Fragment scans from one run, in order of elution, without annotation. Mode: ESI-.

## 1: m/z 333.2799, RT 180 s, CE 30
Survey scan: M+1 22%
very strong [50-100%]: 333.2800 | weak [0-5%]: 289.2909

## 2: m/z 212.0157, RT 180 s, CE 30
very strong [50-100%]: 148.1122 | strong [20-50%]: 92.0493,141.0004,146.0965,156.0116 | medium [5-20%]: 134.0269,136.0427

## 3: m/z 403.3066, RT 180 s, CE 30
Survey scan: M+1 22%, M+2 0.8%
very strong [50-100%]: 106.0038,116.9715,159.0869,220.2021,340.1110,340.3349

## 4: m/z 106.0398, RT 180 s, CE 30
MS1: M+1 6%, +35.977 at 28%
very strong [50-100%]: 106.0399 | weak [0-5%]: 81.4176,85.2852,85.6470,90.0085

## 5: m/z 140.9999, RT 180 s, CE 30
very strong [50-100%]: 73.1758,92.1670,107.4001,114.9440,135.5949

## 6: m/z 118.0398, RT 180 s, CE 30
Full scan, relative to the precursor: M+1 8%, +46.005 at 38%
very strong [50-100%]: 118.0400 | strong [20-50%]: 91.0290,100.9247 | medium [5-20%]: 81.8880

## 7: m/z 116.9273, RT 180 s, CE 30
very strong [50-100%]: 116.9271 | strong [20-50%]: 99.9246 | weak [0-5%]: 90.0083

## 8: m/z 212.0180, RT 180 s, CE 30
very strong [50-100%]: 148.1122 | strong [20-50%]: 92.0493,136.0428,141.0004,146.0964,156.0115 | medium [5-20%]: 134.0269

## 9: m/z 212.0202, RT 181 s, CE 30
very strong [50-100%]: 148.1121 | strong [20-50%]: 92.0493,136.0426,141.0004,146.0965,156.0114

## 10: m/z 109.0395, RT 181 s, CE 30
very strong [50-100%]: 109.0395 | strong [20-50%]: 82.0285

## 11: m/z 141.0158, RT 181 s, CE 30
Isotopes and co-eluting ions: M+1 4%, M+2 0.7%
very strong [50-100%]: 71.0027

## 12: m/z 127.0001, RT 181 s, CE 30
very strong [50-100%]: 74.0398,95.2216

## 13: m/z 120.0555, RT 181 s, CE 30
very strong [50-100%]: 120.0554 | medium [5-20%]: 78.9005,82.9409

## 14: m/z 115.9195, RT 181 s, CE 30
very strong [50-100%]: 89.0132,115.9195 | medium [5-20%]: 99.9248,101.9821,104.0702

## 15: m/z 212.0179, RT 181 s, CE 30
very strong [50-100%]: 148.1122 | strong [20-50%]: 92.0493,136.0427,141.0005,146.0965 | medium [5-20%]: 134.0271,156.0112

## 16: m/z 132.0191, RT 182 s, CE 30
very strong [50-100%]: 91.0287 | strong [20-50%]: 77.0131,87.9687,88.0493

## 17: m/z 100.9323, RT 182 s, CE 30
very strong [50-100%]: 99.9246,100.9323

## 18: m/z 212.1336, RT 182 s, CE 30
very strong [50-100%]: 148.1122 | strong [20-50%]: 92.0493,136.0428,141.0004,146.0966,156.0114 | medium [5-20%]: 134.0271

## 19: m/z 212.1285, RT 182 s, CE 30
very strong [50-100%]: 148.1122 | strong [20-50%]: 92.0493,136.0426,141.0005,146.0965 | medium [5-20%]: 134.0268,156.0115

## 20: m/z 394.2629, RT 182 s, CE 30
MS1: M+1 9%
very strong [50-100%]: 117.0063,125.5889,220.6991,220.7198,224.2192,370.5409

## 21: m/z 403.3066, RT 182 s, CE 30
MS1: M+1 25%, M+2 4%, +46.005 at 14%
very strong [50-100%]: 403.3087 | strong [20-50%]: 217.6663,217.6893 | medium [5-20%]: 77.9623,116.9717,147.3081

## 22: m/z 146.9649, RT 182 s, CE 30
very strong [50-100%]: 72.6404,94.9941

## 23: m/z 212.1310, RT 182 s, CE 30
very strong [50-100%]: 148.1122 | strong [20-50%]: 92.0493,136.0426,141.0005,146.0965 | medium [5-20%]: 156.0113

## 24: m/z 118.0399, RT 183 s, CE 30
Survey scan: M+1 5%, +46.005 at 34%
very strong [50-100%]: 91.0290,118.0399 | strong [20-50%]: 100.9245

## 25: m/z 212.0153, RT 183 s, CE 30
very strong [50-100%]: 148.1121 | strong [20-50%]: 92.0493,141.0005,146.0964,156.0116 | medium [5-20%]: 136.0428

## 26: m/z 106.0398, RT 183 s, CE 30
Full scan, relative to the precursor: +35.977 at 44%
very strong [50-100%]: 106.0400 | weak [0-5%]: 81.5507,98.0385

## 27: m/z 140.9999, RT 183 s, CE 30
very strong [50-100%]: 84.2196,114.6641,124.1422

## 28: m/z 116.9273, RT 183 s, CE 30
very strong [50-100%]: 116.9271 | strong [20-50%]: 99.9245 | weak [0-5%]: 90.0082

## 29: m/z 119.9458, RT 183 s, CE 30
very strong [50-100%]: 88.9557,97.5771,106.5743

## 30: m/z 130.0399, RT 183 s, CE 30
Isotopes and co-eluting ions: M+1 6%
very strong [50-100%]: 130.0400 | strong [20-50%]: 89.0133

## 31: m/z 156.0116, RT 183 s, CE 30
very strong [50-100%]: 156.0115 | strong [20-50%]: 92.0494 | weak [0-5%]: 78.9725,79.9798,129.0450

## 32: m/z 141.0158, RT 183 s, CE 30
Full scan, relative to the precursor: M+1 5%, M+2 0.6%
very strong [50-100%]: 78.9787,106.7672,112.8056

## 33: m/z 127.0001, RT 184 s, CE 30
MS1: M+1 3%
very strong [50-100%]: 112.0581,113.6503

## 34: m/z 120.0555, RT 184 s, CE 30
very strong [50-100%]: 120.0556 | medium [5-20%]: 118.1152

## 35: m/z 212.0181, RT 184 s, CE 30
very strong [50-100%]: 148.1122 | strong [20-50%]: 92.0493,136.0427,141.0005,146.0965 | medium [5-20%]: 156.0114

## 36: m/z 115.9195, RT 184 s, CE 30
very strong [50-100%]: 115.9195 | strong [20-50%]: 89.0133,99.9246

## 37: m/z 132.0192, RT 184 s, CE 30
very strong [50-100%]: 91.0288 | strong [20-50%]: 77.0133,132.0188

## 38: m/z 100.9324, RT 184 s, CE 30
very strong [50-100%]: 100.9323 | weak [0-5%]: 95.8732

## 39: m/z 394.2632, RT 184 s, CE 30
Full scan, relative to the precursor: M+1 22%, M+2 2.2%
very strong [50-100%]: 213.4089 | strong [20-50%]: 213.4334 | medium [5-20%]: 90.4365,93.5754,103.3320,110.2352,116.7048,143.4984,151.4801,315.4571,322.3937

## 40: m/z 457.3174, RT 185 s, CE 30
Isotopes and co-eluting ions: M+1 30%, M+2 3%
very strong [50-100%]: 213.9241,213.9493 | strong [20-50%]: 210.9292,264.0569

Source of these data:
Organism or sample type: Homo sapiens
MS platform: Thermo Q Exactive HF hybrid Orbitrap
Sample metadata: genotype: wild type; material: iPSC-derived cardiomyocytes; time: 12 days; mass range: lowmz; treatment: fatty acid supplementation; method: reversed phase C18, negative mode
Data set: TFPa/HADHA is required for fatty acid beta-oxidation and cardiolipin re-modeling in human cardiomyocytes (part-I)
